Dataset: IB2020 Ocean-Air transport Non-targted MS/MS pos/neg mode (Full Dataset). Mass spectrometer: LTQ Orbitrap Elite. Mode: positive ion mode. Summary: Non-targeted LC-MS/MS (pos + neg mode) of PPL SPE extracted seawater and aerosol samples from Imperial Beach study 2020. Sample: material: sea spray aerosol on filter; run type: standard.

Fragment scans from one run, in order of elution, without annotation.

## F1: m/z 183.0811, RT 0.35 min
strong (>30%): 105.033 183.079
medium (5-30%): 123.080 165.091

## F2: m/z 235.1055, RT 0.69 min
strong (>30%): 235.106 151.039
medium (5-30%): 111.053 131.974 113.963
weak (<5%): 217.085

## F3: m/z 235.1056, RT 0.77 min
strong (>30%): 235.106 151.038
medium (5-30%): 111.053 131.974
weak (<5%): 113.963 217.122 217.085

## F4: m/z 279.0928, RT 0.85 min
strong (>30%): 279.093
weak (<5%): 219.056 261.146 261.109 173.061 268.215 204.935 123.080 85.978 65.937 87.903

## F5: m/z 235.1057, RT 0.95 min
strong (>30%): 235.106 151.038
medium (5-30%): 111.053 207.053
weak (<5%): 217.123 225.064 189.091

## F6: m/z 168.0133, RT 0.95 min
strong (>30%): 144.997
medium (5-30%): 130.981 168.013
weak (<5%): 153.997

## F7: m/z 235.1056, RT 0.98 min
strong (>30%): 235.106 151.038
medium (5-30%): 111.053 207.053
weak (<5%): 163.027 225.064 181.037 189.042 131.973

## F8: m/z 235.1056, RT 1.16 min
strong (>30%): 235.106 151.038
medium (5-30%): 111.053
weak (<5%): 175.112

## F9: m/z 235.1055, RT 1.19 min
strong (>30%): 235.106 151.038
medium (5-30%): 111.053
weak (<5%): 189.091

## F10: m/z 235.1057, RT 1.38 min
strong (>30%): 235.106 151.038
medium (5-30%): 111.053
weak (<5%): 217.122 175.112

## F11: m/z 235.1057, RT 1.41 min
strong (>30%): 235.106 151.038
medium (5-30%): 111.053
weak (<5%): 217.122

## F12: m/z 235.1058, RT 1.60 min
strong (>30%): 235.106 151.038
medium (5-30%): 111.053
weak (<5%): 217.086

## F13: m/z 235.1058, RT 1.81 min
strong (>30%): 235.106 151.039
medium (5-30%): 111.053
weak (<5%): 217.122

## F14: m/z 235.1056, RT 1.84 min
strong (>30%): 235.106 151.038
medium (5-30%): 111.053

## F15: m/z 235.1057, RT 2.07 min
strong (>30%): 235.106 151.038
medium (5-30%): 111.053
weak (<5%): 217.121 193.121

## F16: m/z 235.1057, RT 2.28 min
strong (>30%): 235.106 151.038
medium (5-30%): 111.053
weak (<5%): 175.111

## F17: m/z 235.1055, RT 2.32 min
strong (>30%): 235.106 151.038
medium (5-30%): 111.053
weak (<5%): 217.122

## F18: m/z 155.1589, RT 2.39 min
strong (>30%): 155.159 121.098
medium (5-30%): 92.060 91.054
weak (<5%): 131.974

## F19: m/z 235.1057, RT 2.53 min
strong (>30%): 235.106 151.038
medium (5-30%): 111.053

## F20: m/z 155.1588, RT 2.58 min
strong (>30%): 155.159 121.098
medium (5-30%): 92.060 91.054
weak (<5%): 131.974

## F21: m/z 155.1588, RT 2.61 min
strong (>30%): 155.159 121.098
medium (5-30%): 92.060 91.054

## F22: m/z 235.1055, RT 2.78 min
strong (>30%): 235.106 151.038
medium (5-30%): 111.053
weak (<5%): 217.121

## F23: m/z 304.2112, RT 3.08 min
strong (>30%): 182.117 183.101
medium (5-30%): 241.143 71.934

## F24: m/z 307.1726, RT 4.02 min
strong (>30%): 185.136 307.173
medium (5-30%): 186.139

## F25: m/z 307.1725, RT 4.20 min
strong (>30%): 185.136 307.172
medium (5-30%): 186.139

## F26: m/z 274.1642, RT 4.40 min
strong (>30%): 239.127 221.116 193.122 211.133 113.059
medium (5-30%): 111.080 257.138 169.122 101.059 111.043 251.086 175.110 182.989 203.106

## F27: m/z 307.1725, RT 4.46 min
strong (>30%): 185.136
medium (5-30%): 219.135

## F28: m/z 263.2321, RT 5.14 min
strong (>30%): 245.117 203.106 175.112 245.154 74.074 71.912 157.100 150.840 92.106 149.825 138.028 134.070
medium (5-30%): 101.037 68.011

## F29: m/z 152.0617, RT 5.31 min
strong (>30%): 152.062
weak (<5%): 145.065 146.068 127.054 103.054 150.047 104.057

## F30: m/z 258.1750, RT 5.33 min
strong (>30%): 169.092 168.088 167.085

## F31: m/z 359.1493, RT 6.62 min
strong (>30%): 214.064 259.961 293.024 226.899 326.087 227.905
medium (5-30%): 260.968 182.008 166.115 359.148 195.048 294.030 181.002 134.059

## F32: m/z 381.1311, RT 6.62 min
strong (>30%): 236.046 381.131 349.074
medium (5-30%): 296.995 307.151 263.932 317.018 254.057 193.083 203.989
weak (<5%): 188.097 123.041 321.165 156.041

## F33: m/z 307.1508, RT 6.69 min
strong (>30%): 307.148 193.083
medium (5-30%): 185.136 123.041 207.098
weak (<5%): 249.146 289.139 165.051 249.108 163.110 182.842 231.046 233.078 88.896

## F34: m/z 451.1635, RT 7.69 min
strong (>30%): 331.129 395.097 387.192 377.089
medium (5-30%): 433.151 339.031 165.030 223.094 451.161 181.083 123.041 394.088 321.026 338.026

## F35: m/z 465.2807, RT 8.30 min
strong (>30%): 351.211 179.068 405.223 123.041 251.126 293.173 293.138 235.132 193.083 277.213 179.105 237.110 347.221 377.265

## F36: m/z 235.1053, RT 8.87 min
strong (>30%): 235.105 151.039
medium (5-30%): 111.053
weak (<5%): 152.042

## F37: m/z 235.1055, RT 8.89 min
strong (>30%): 235.105 151.038
medium (5-30%): 111.053
weak (<5%): 152.042

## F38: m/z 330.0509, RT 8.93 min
strong (>30%): 325.045 307.035
medium (5-30%): 330.051 289.026
weak (<5%): 90.096 312.328 127.126

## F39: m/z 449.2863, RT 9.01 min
strong (>30%): 449.291 361.270
medium (5-30%): 335.217 277.177 389.227 335.179 349.233 391.243 431.273 247.165 387.282 237.108 277.139 319.187

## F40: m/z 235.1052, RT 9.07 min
strong (>30%): 235.105 151.038
medium (5-30%): 111.053

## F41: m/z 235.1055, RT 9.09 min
strong (>30%): 235.105 151.039
medium (5-30%): 111.053

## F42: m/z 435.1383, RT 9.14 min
strong (>30%): 412.122 430.133 407.117
medium (5-30%): 435.139 389.106 394.110
weak (<5%): 375.250 257.061 369.079 243.046 377.263

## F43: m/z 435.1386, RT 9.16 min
strong (>30%): 412.122 430.133 407.117
medium (5-30%): 435.139 389.107 394.109 375.250
weak (<5%): 243.047 369.080

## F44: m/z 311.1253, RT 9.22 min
strong (>30%): 142.938 311.124
medium (5-30%): 283.168 237.109
weak (<5%): 160.948 122.949 169.919 224.071 171.929 253.101 275.199 67.973 89.115 96.880

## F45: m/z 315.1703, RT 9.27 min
strong (>30%): 315.171 170.085 154.108
medium (5-30%): 171.089 153.102
weak (<5%): 114.961 186.165 155.112

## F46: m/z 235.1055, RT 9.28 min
strong (>30%): 235.105 151.038
medium (5-30%): 111.053

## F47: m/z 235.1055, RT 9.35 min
strong (>30%): 235.105 151.038
medium (5-30%): 111.053 179.106

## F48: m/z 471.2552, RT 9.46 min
strong (>30%): 227.124
medium (5-30%): 341.191 283.151 269.134 241.140
weak (<5%): 123.042 212.951

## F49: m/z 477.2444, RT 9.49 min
strong (>30%): 477.241
medium (5-30%): 417.295 403.278 357.147 419.274 305.206
weak (<5%): 162.854 193.082 297.196 99.057 118.047 77.076 119.959 450.784

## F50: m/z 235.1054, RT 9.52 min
strong (>30%): 235.105 151.038
medium (5-30%): 111.053

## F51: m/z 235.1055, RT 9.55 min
strong (>30%): 235.105 151.038
medium (5-30%): 111.053

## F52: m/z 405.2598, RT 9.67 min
strong (>30%): 405.257
medium (5-30%): 347.253
weak (<5%): 393.134 286.195 142.861 378.007 70.033 121.847 341.381 90.932 284.215 278.898 51.051

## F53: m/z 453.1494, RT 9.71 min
strong (>30%): 448.144 430.134 249.093
medium (5-30%): 350.177 453.150 207.046 262.101 248.086 425.130 290.134 205.031 412.124 373.192 368.186

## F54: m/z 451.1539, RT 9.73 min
strong (>30%): 446.149 428.138 247.098
medium (5-30%): 246.091 348.182 423.133 451.154 260.106 233.083 205.051 288.137 232.075 327.054 410.126

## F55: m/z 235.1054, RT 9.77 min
strong (>30%): 235.105 151.038
medium (5-30%): 111.053

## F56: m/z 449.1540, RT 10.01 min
strong (>30%): 421.132 403.121
medium (5-30%): 426.138 444.148 383.095 445.168
weak (<5%): 449.151 431.309 406.109 401.106 387.321 385.113 361.306 408.133

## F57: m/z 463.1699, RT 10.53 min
strong (>30%): 435.148 440.153 458.164
medium (5-30%): 463.170 417.137 397.111 422.141
weak (<5%): 381.112

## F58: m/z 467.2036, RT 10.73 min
strong (>30%): 467.203 355.079 311.089 198.964
medium (5-30%): 242.954

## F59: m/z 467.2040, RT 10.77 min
strong (>30%): 467.204 355.078 311.089 198.964
medium (5-30%): 242.954 439.142 449.231 220.054 313.020 234.070 109.100
weak (<5%): 292.800 383.099 260.094

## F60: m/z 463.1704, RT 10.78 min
strong (>30%): 435.148 417.137
medium (5-30%): 440.154 458.163 397.113
weak (<5%): 407.064 382.196 109.101 83.086 463.174 95.085
